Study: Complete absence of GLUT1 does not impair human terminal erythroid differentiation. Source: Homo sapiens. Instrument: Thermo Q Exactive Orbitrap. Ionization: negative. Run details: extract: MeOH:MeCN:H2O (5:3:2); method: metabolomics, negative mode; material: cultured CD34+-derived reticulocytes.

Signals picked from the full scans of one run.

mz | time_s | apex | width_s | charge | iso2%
192.958 | 225 | 3.9e4 | 2 | - | -
235.973 | 225 | 3.1e4 | 3 | - | -
161.034 | 225 | 3.0e4 | 6 | - | -
116.070 | 225 | 2.4e4 | 4 | - | -
153.867 | 225 | 2.3e4 | 2 | - | -
100.002 | 225 | 2.3e4 | 3 | - | -
87.044 | 225 | 2.2e4 | 4 | - | -
145.086 | 225 | 2.2e4 | 6 | - | -
554.346 | 225 | 2.2e4 | 2 | - | -
195.044 | 225 | 1.7e4 | 10 | - | -
159.101 | 225 | 1.6e4 | 13 | - | -
229.144 | 225 | 1.6e4 | 7 | - | -
119.033 | 225 | 1.4e4 | 5 | - | -
116.971 | 225 | 7.5e4 | 5 | - | -
274.879 | 225 | 7.1e4 | 5 | - | -
234.920 | 225 | 6.4e4 | 4 | - | -
242.176 | 225 | 3.4e4 | 7 | - | -
145.061 | 225 | 3.3e4 | 5 | - | -
101.059 | 225 | 3.2e4 | 7 | - | -
190.014 | 225 | 3.1e4 | 8 | - | -
127.896 | 225 | 3.0e4 | 3 | - | -
261.025 | 225 | 2.7e4 | 3 | - | -
159.029 | 225 | 2.6e4 | 7 | - | -
185.117 | 225 | 2.4e4 | 11 | - | -
118.968 | 225 | 2.3e4 | 5 | - | -
175.952 | 225 | 2.2e4 | 2 | - | -
461.116 | 225 | 2.1e4 | 12 | - | -
243.160 | 225 | 2.1e4 | 10 | - | -
118.028 | 225 | 1.9e4 | 6 | - | -
110.897 | 225 | 1.7e4 | 3 | - | -
118.898 | 225 | 1.4e4 | 3 | - | -
215.993 | 225 | 1.4e4 | 4 | - | -
160.024 | 225 | 1.3e4 | 3 | - | -
85.006 | 226 | 7.4e4 | 1 | - | -
103.002 | 226 | 7.2e4 | 3 | - | -
378.851 | 226 | 7.1e4 | 2 | - | -
280.866 | 226 | 7.0e4 | 1 | - | -
156.942 | 226 | 6.7e4 | 4 | - | -
155.000 | 226 | 6.7e4 | 8 | - | -
416.814 | 226 | 6.5e4 | 2 | - | -
292.900 | 226 | 6.3e4 | 3 | - | -
279.870 | 226 | 5.9e4 | 2 | - | -
100.966 | 226 | 5.8e4 | 2 | - | -
380.847 | 226 | 5.7e4 | 1 | - | -
199.896 | 226 | 5.7e4 | 3 | - | -
317.922 | 226 | 5.3e4 | 3 | - | -
301.907 | 226 | 5.3e4 | 3 | - | -
124.967 | 226 | 5.0e4 | 3 | - | -
358.844 | 226 | 4.9e4 | 1 | - | -
131.016 | 226 | 4.9e4 | 3 | - | -
299.911 | 226 | 4.7e4 | 3 | - | -
319.884 | 226 | 4.7e4 | 1 | - | -
204.941 | 226 | 4.6e4 | 3 | - | -
241.907 | 226 | 4.2e4 | 2 | - | -
179.943 | 226 | 4.2e4 | 3 | - | -
154.918 | 226 | 4.2e4 | 3 | - | -
436.820 | 226 | 4.2e4 | 1 | - | -
144.973 | 226 | 4.1e4 | 2 | - | -
283.918 | 226 | 2.9e4 | 2 | - | -
203.944 | 226 | 2.9e4 | 2 | - | -
315.893 | 226 | 2.9e4 | 4 | - | -
74.023 | 226 | 2.5e4 | 5 | - | -
103.039 | 226 | 2.4e4 | 7 | - | -
213.149 | 226 | 2.4e4 | 16 | - | -
119.923 | 226 | 2.3e4 | 2 | - | -
319.918 | 226 | 2.2e4 | 3 | - | -
254.961 | 226 | 2.2e4 | 6 | - | -
282.918 | 226 | 2.2e4 | 2 | - | -
115.002 | 226 | 2.2e4 | 8 | - | -
224.947 | 226 | 2.1e4 | 2 | - | -
199.133 | 226 | 1.9e4 | 12 | - | -
294.896 | 226 | 1.8e4 | 3 | - | -
274.889 | 226 | 1.6e4 | 2 | - | -
143.977 | 226 | 1.5e4 | 2 | - | -
164.071 | 226 | 1.5e4 | 3 | - | -
98.954 | 226 | 5.9e4 | 2 | - | -
376.856 | 226 | 5.4e4 | 3 | - | -
201.948 | 226 | 4.8e4 | 3 | - | -
78.964 | 226 | 4.6e4 | 3 | - | -
482.254 | 226 | 3.4e4 | 3 | 2 | -
132.029 | 226 | 2.7e4 | 6 | - | -
177.948 | 226 | 2.6e4 | 4 | - | -
199.953 | 226 | 2.3e4 | 10 | - | -
141.981 | 226 | 2.3e4 | 4 | - | -
296.883 | 226 | 2.2e4 | 3 | - | -
515.680 | 226 | 2.1e4 | 2 | - | -
99.970 | 226 | 2.0e4 | 5 | - | -
156.996 | 226 | 2.0e4 | 3 | - | -
256.922 | 226 | 1.8e4 | 3 | - | -
342.885 | 226 | 1.8e4 | 2 | - | -
147.945 | 226 | 1.7e4 | 4 | - | -
112.936 | 226 | 1.7e4 | 4 | - | -
265.148 | 226 | 1.6e4 | 3 | - | -
364.226 | 226 | 1.5e4 | 3 | - | -
144.110 | 226 | 1.5e4 | 10 | - | -
155.946 | 226 | 1.4e4 | 10 | - | -
227.165 | 226 | 1.4e4 | 3 | - | -
344.881 | 226 | 1.3e4 | 2 | - | -
133.013 | 227 | 3.3e4 | 6 | - | -
299.044 | 227 | 2.9e4 | 18 | - | -
118.941 | 227 | 2.9e4 | 4 | - | -
231.175 | 227 | 2.8e4 | 7 | - | -
173.956 | 227 | 2.6e4 | 12 | - | -
374.860 | 227 | 2.6e4 | 3 | - | -
164.888 | 227 | 2.6e4 | 2 | - | -
111.007 | 227 | 2.4e4 | 15 | - | -
320.062 | 227 | 2.4e4 | 3 | - | -
306.076 | 227 | 2.0e4 | 4 | - | -
162.887 | 227 | 2.0e4 | 2 | - | -
302.052 | 227 | 1.9e4 | 4 | - | -
350.210 | 227 | 1.8e4 | 3 | - | -
161.888 | 227 | 1.8e4 | 2 | - | -
240.081 | 227 | 1.7e4 | 9 | - | -
270.935 | 227 | 1.4e4 | 6 | - | -
97.974 | 227 | 1.4e4 | 4 | - | -
338.795 | 227 | 1.2e4 | 3 | - | -
241.180 | 227 | 1.1e4 | 3 | - | -
218.944 | 227 | 1.1e4 | 2 | - | -
337.796 | 227 | 9.8e3 | 6 | - | -
478.167 | 227 | 4.4e4 | 4 | 1 | -
161.893 | 227 | 3.7e4 | 5 | - | -
158.892 | 227 | 3.1e4 | 6 | - | -
314.894 | 227 | 2.7e4 | 4 | - | -
78.957 | 227 | 2.4e4 | 3 | - | -
134.915 | 227 | 2.0e4 | 4 | - | -
340.796 | 227 | 1.7e4 | 4 | - | -
452.174 | 227 | 1.7e4 | 3 | - | -
346.056 | 227 | 1.7e4 | 6 | - | -
438.197 | 227 | 1.3e4 | 2 | - | -
160.892 | 228 | 5.6e4 | 7 | - | -
156.894 | 228 | 5.2e4 | 6 | - | -
236.870 | 228 | 4.8e4 | 9 | - | -
239.871 | 228 | 4.8e4 | 7 | - | -
352.856 | 228 | 4.7e4 | 4 | - | -
242.872 | 228 | 4.5e4 | 10 | - | -
164.894 | 228 | 3.3e4 | 6 | - | -
436.200 | 228 | 3.1e4 | 3 | - | -
460.245 | 228 | 2.9e4 | 4 | - | -
476.219 | 228 | 2.2e4 | 4 | - | -
456.219 | 228 | 1.4e4 | 3 | - | -
263.475 | 228 | 1.4e4 | 3 | - | -
482.214 | 228 | 1.3e4 | 2 | - | -
220.955 | 228 | 1.2e4 | 6 | - | -
312.856 | 228 | 1.2e4 | 2 | - | -
152.938 | 228 | 7.4e3 | 5 | - | -
159.893 | 228 | 4.9e4 | 9 | - | -
95.979 | 228 | 3.0e4 | 10 | - | -
400.223 | 228 | 2.0e4 | 3 | - | -
763.560 | 228 | 1.4e4 | 4 | - | -
132.945 | 228 | 1.3e4 | 10 | - | -
271.228 | 228 | 1.3e4 | 5 | - | -
311.168 | 228 | 1.2e4 | 3 | - | -
274.353 | 228 | 9.0e3 | 5 | - | -
820.570 | 228 | 8.7e3 | 3 | - | -
150.988 | 228 | 8.1e3 | 8 | - | -
392.257 | 229 | 1.8e4 | 3 | - | -
80.010 | 229 | 1.6e4 | 16 | - | -
113.950 | 229 | 1.2e4 | 6 | - | -
175.042 | 229 | 7.8e3 | 4 | - | -
141.091 | 229 | 7.0e3 | 8 | - | -
166.974 | 229 | 5.5e4 | 6 | - | -
74.960 | 229 | 2.4e4 | 10 | - | -
132.922 | 229 | 1.5e4 | 7 | - | -
166.983 | 229 | 1.4e4 | 11 | - | -
214.859 | 229 | 1.3e4 | 11 | - | -
184.985 | 229 | 1.2e4 | 11 | - | -
480.183 | 229 | 9.9e3 | 2 | - | -
122.031 | 229 | 7.0e3 | 13 | - | -
214.939 | 229 | 6.6e3 | 13 | - | -
137.995 | 229 | 2.9e4 | 10 | - | -
314.336 | 229 | 2.4e4 | 5 | - | -
180.951 | 229 | 9.0e3 | 8 | - | -
108.020 | 229 | 8.3e3 | 7 | - | -
90.934 | 229 | 7.3e3 | 9 | - | -
146.965 | 229 | 5.8e3 | 2 | - | -
286.934 | 230 | 3.6e4 | 13 | - | -
258.921 | 230 | 3.5e4 | 11 | - | -
354.319 | 230 | 3.1e4 | 9 | - | -
154.883 | 230 | 1.7e4 | 10 | - | -
394.302 | 230 | 1.3e4 | 9 | - | -
746.138 | 230 | 5.4e3 | 10 | - | -
192.910 | 231 | 6.6e4 | 13 | - | -
139.974 | 231 | 2.1e4 | 10 | - | -
276.931 | 231 | 2.0e4 | 11 | - | -
158.924 | 231 | 1.8e4 | 10 | - | -
338.894 | 231 | 1.0e4 | 7 | - | -
324.919 | 231 | 1.0e4 | 7 | - | -
220.887 | 231 | 8.6e3 | 8 | - | -
167.019 | 231 | 7.4e3 | 8 | - | -
119.000 | 231 | 7.0e3 | 7 | - | -
324.890 | 231 | 6.0e3 | 8 | - | -
240.064 | 231 | 6.0e3 | 8 | - | -
216.887 | 231 | 4.8e3 | 10 | - | -
217.853 | 231 | 2.9e4 | 12 | - | -
161.099 | 231 | 2.7e4 | 11 | - | -
426.022 | 231 | 2.2e4 | 11 | - | -
302.908 | 231 | 2.2e4 | 8 | - | -
336.898 | 231 | 1.8e4 | 10 | - | -
406.273 | 231 | 1.5e4 | 4 | - | -
123.979 | 231 | 1.1e4 | 8 | - | -
192.022 | 231 | 8.1e3 | 10 | - | -
316.879 | 231 | 6.9e3 | 8 | - | -
330.919 | 231 | 6.7e3 | 9 | - | -
312.908 | 231 | 6.2e3 | 8 | - | -
365.310 | 231 | 6.2e3 | 4 | - | -
175.079 | 231 | 5.6e3 | 7 | - | -
469.746 | 231 | 4.9e3 | 4 | - | -
198.917 | 232 | 9.9e3 | 14 | - | -
150.001 | 232 | 5.4e3 | 10 | - | -
335.902 | 232 | 5.4e3 | 7 | - | -
132.866 | 232 | 4.0e3 | 3 | - | -
95.984 | 232 | 1.7e4 | 9 | - | -
116.958 | 232 | 9.8e3 | 8 | - | -
272.820 | 232 | 5.7e3 | 8 | - | -
178.883 | 233 | 2.2e4 | 9 | - | -
236.887 | 233 | 1.6e4 | 14 | - | -
234.913 | 233 | 1.3e4 | 7 | - | -
257.925 | 233 | 1.2e4 | 10 | - | -
394.867 | 233 | 9.3e3 | 11 | - | -
197.894 | 233 | 7.9e3 | 8 | - | -
260.910 | 233 | 6.3e3 | 6 | - | -
386.859 | 233 | 5.5e3 | 7 | - | -
172.894 | 233 | 4.5e3 | 7 | - | -
274.872 | 233 | 1.4e4 | 9 | - | -
202.938 | 233 | 8.3e3 | 7 | - | -
252.924 | 233 | 7.3e3 | 7 | - | -
134.924 | 233 | 6.5e3 | 8 | - | -
139.986 | 233 | 4.0e3 | 3 | - | -
340.924 | 234 | 8.6e3 | 12 | - | -
596.101 | 234 | 3.5e3 | 4 | - | -
272.883 | 234 | 7.5e4 | 11 | - | -
176.935 | 234 | 7.0e4 | 9 | - | -
196.894 | 234 | 6.6e4 | 9 | - | -
505.988 | 234 | 3.7e4 | 12 | - | -
294.831 | 234 | 2.5e4 | 10 | - | -
154.927 | 234 | 1.7e4 | 13 | - | -
273.883 | 234 | 1.7e4 | 10 | - | -
197.957 | 234 | 1.5e4 | 10 | - | -
256.902 | 234 | 1.1e4 | 11 | - | -
276.895 | 234 | 6.3e3 | 5 | - | -
238.835 | 234 | 6.0e3 | 11 | - | -
254.913 | 234 | 5.8e3 | 6 | - | -
177.859 | 234 | 5.2e3 | 6 | - | -
276.861 | 234 | 4.6e3 | 7 | - | -
278.920 | 234 | 4.4e3 | 5 | - | -
211.039 | 234 | 3.7e3 | 2 | - | -
314.865 | 234 | 3.7e3 | 7 | - | -
183.102 | 234 | 3.6e3 | 9 | - | -
296.828 | 234 | 3.6e3 | 6 | - | -
198.953 | 235 | 5.1e4 | 11 | - | -
194.946 | 235 | 9.0e3 | 7 | - | -
100.966 | 235 | 4.8e3 | 5 | - | -
319.044 | 235 | 4.2e3 | 5 | - | -
339.927 | 235 | 3.7e3 | 6 | - | -
296.820 | 235 | 4.4e3 | 6 | - | -
321.081 | 236 | 9.8e3 | 11 | - | -
295.831 | 236 | 8.2e3 | 8 | - | -
596.121 | 236 | 4.1e3 | 6 | - | -
91.027 | 236 | 3.7e3 | 4 | - | -
189.030 | 236 | 3.4e3 | 5 | - | -
181.946 | 236 | 4.0e3 | 9 | - | -
128.958 | 236 | 2.9e3 | 22 | - | -
257.846 | 236 | 2.8e3 | 7 | - | -
156.924 | 237 | 6.5e3 | 10 | - | -
157.920 | 237 | 5.0e3 | 9 | - | -
220.936 | 237 | 4.8e3 | 11 | - | -
280.957 | 237 | 7.8e3 | 11 | - | -
320.861 | 237 | 6.7e3 | 7 | - | -
527.970 | 237 | 6.3e3 | 15 | - | -
211.040 | 237 | 2.7e3 | 7 | - | -
298.047 | 237 | 2.5e3 | 5 | - | -
256.846 | 238 | 1.0e4 | 14 | - | -
175.888 | 238 | 4.5e3 | 10 | - | -
278.932 | 238 | 4.3e3 | 11 | - | -
110.969 | 238 | 4.0e3 | 11 | - | -
256.913 | 238 | 3.9e3 | 6 | - | -
222.871 | 238 | 3.6e3 | 11 | - | -
172.889 | 238 | 3.3e3 | 12 | - | -
206.967 | 238 | 2.5e3 | 5 | - | -
138.909 | 239 | 3.1e4 | 23 | - | -
178.972 | 239 | 2.3e4 | 18 | - | -
118.950 | 239 | 1.1e4 | 19 | - | -
198.931 | 239 | 7.6e3 | 10 | - | -
178.887 | 239 | 5.4e3 | 26 | - | -
260.848 | 239 | 4.8e3 | 11 | - | -
136.898 | 239 | 3.2e3 | 4 | - | -
278.828 | 239 | 2.6e3 | 7 | - | -
156.920 | 240 | 3.2e4 | 21 | - | -
91.020 | 240 | 2.0e4 | 5 | - | -
308.916 | 240 | 9.2e3 | 8 | - | -
196.868 | 240 | 8.8e3 | 11 | - | -
298.931 | 240 | 3.4e3 | 8 | - | -
220.913 | 240 | 3.5e4 | 9 | - | -
200.954 | 240 | 1.4e4 | 6 | - | -
156.964 | 240 | 5.2e3 | 10 | - | -
448.004 | 240 | 2.6e3 | 4 | - | -
302.890 | 240 | 2.5e3 | 6 | - | -
113.034 | 240 | 2.1e3 | 9 | - | -
164.977 | 241 | 1.2e4 | 9 | - | -
262.955 | 241 | 1.2e4 | 9 | - | -
284.867 | 241 | 6.8e3 | 10 | - | -
108.005 | 241 | 6.7e3 | 8 | - | -
330.898 | 241 | 4.6e3 | 6 | - | -
121.943 | 241 | 4.5e3 | 10 | - | -
302.939 | 241 | 3.7e3 | 6 | - | -
198.865 | 241 | 3.1e3 | 7 | - | -
96.921 | 241 | 2.9e3 | 6 | - | -
158.943 | 241 | 2.5e3 | 8 | - | -
116.971 | 241 | 6.4e4 | 10 | - | -
100.984 | 241 | 3.0e4 | 15 | - | -
134.972 | 241 | 2.0e4 | 20 | - | -
204.913 | 241 | 2.0e4 | 10 | - | -
164.956 | 241 | 1.4e4 | 14 | - | -
304.940 | 241 | 1.1e4 | 7 | - | -
220.918 | 241 | 1.1e4 | 8 | - | -
104.952 | 241 | 7.4e3 | 14 | - | -
344.932 | 241 | 7.1e3 | 6 | - | -
326.878 | 241 | 6.3e3 | 9 | - | -
408.912 | 241 | 5.9e3 | 7 | - | -
258.913 | 241 | 5.0e3 | 6 | - | -
236.861 | 241 | 4.7e3 | 10 | - | -
278.903 | 241 | 4.1e3 | 7 | - | -
320.913 | 241 | 3.9e3 | 7 | - | -
396.971 | 241 | 3.9e3 | 10 | - | -
474.941 | 241 | 3.4e3 | 8 | - | -
210.917 | 241 | 3.1e3 | 10 | - | -
392.855 | 241 | 3.1e3 | 10 | - | -
200.888 | 241 | 2.7e3 | 9 | - | -
181.008 | 242 | 4.8e4 | 10 | - | -
206.897 | 242 | 1.9e4 | 13 | - | -
262.929 | 242 | 1.8e4 | 9 | - | -
256.927 | 242 | 1.5e4 | 10 | - | -
282.958 | 242 | 1.1e4 | 8 | - | -
182.988 | 242 | 1.0e4 | 11 | - | -
328.901 | 242 | 8.3e3 | 8 | - | -
392.881 | 242 | 7.3e3 | 8 | - | -
368.894 | 242 | 6.9e3 | 5 | - | -
302.948 | 242 | 6.8e3 | 9 | - | -
248.913 | 242 | 5.9e3 | 9 | - | -
142.995 | 242 | 5.7e3 | 8 | - | -
198.892 | 242 | 5.2e3 | 6 | - | -
144.974 | 242 | 4.8e3 | 4 | - | -
410.904 | 242 | 4.1e3 | 8 | - | -
238.885 | 242 | 4.0e3 | 8 | - | -
331.000 | 242 | 3.7e3 | 8 | - | -
171.026 | 242 | 3.4e3 | 11 | - | -
260.976 | 242 | 3.3e3 | 12 | - | -
354.859 | 242 | 3.1e3 | 6 | - | -
264.869 | 242 | 2.8e3 | 3 | - | -
226.931 | 242 | 2.6e3 | 8 | - | -
320.971 | 242 | 2.2e3 | 5 | - | -
246.981 | 242 | 6.9e4 | 9 | 1 | -
228.931 | 242 | 6.8e4 | 8 | - | -
270.942 | 242 | 4.4e4 | 8 | 1 | -
180.925 | 242 | 3.1e4 | 8 | - | -
222.936 | 242 | 2.6e4 | 9 | - | -
178.902 | 242 | 2.1e4 | 10 | - | -
272.958 | 242 | 2.0e4 | 9 | - | -
376.907 | 242 | 1.8e4 | 7 | - | -
352.946 | 242 | 1.8e4 | 7 | - | -
286.916 | 242 | 1.7e4 | 8 | - | -
328.984 | 242 | 1.6e4 | 8 | - | -
244.874 | 242 | 1.6e4 | 8 | - | -
122.966 | 242 | 1.6e4 | 10 | - | -
143.990 | 242 | 1.5e4 | 11 | - | -
400.868 | 242 | 1.3e4 | 7 | - | -
286.890 | 242 | 1.2e4 | 9 | - | -
310.878 | 242 | 1.2e4 | 7 | - | -
416.899 | 242 | 1.0e4 | 7 | - | -
224.933 | 242 | 8.8e3 | 8 | - | -
152.977 | 242 | 8.4e3 | 9 | - | -
302.916 | 242 | 7.6e3 | 9 | - | -
208.920 | 242 | 7.6e3 | 12 | - | -
101.979 | 242 | 7.4e3 | 11 | - | -
458.910 | 242 | 7.0e3 | 6 | - | -
434.949 | 242 | 6.4e3 | 7 | - | -
202.952 | 242 | 6.1e3 | 7 | - | -
262.872 | 242 | 5.7e3 | 8 | - | -
263.012 | 242 | 5.6e3 | 8 | - | -
129.974 | 242 | 5.4e3 | 10 | - | -
248.895 | 242 | 5.3e3 | 6 | - | -
186.938 | 242 | 4.5e3 | 7 | - | -
264.926 | 242 | 4.4e3 | 8 | - | -
156.954 | 242 | 4.3e3 | 24 | - | -
410.987 | 242 | 4.3e3 | 7 | - | -
420.933 | 242 | 3.9e3 | 8 | - | -
184.915 | 242 | 3.9e3 | 13 | - | -
288.901 | 242 | 3.9e3 | 9 | - | -
344.875 | 242 | 3.7e3 | 9 | - | -
164.963 | 242 | 3.7e3 | 10 | - | -
248.997 | 242 | 3.6e3 | 6 | - | -
386.943 | 242 | 3.4e3 | 9 | - | -
276.943 | 242 | 3.4e3 | 11 | - | -
342.909 | 242 | 3.3e3 | 7 | - | -
350.839 | 242 | 3.2e3 | 9 | - | -
549.952 | 242 | 3.1e3 | 8 | - | -
306.937 | 242 | 3.0e3 | 7 | - | -
330.943 | 242 | 2.6e3 | 3 | - | -
450.922 | 242 | 2.3e3 | 6 | - | -
396.888 | 242 | 2.3e3 | 5 | - | -
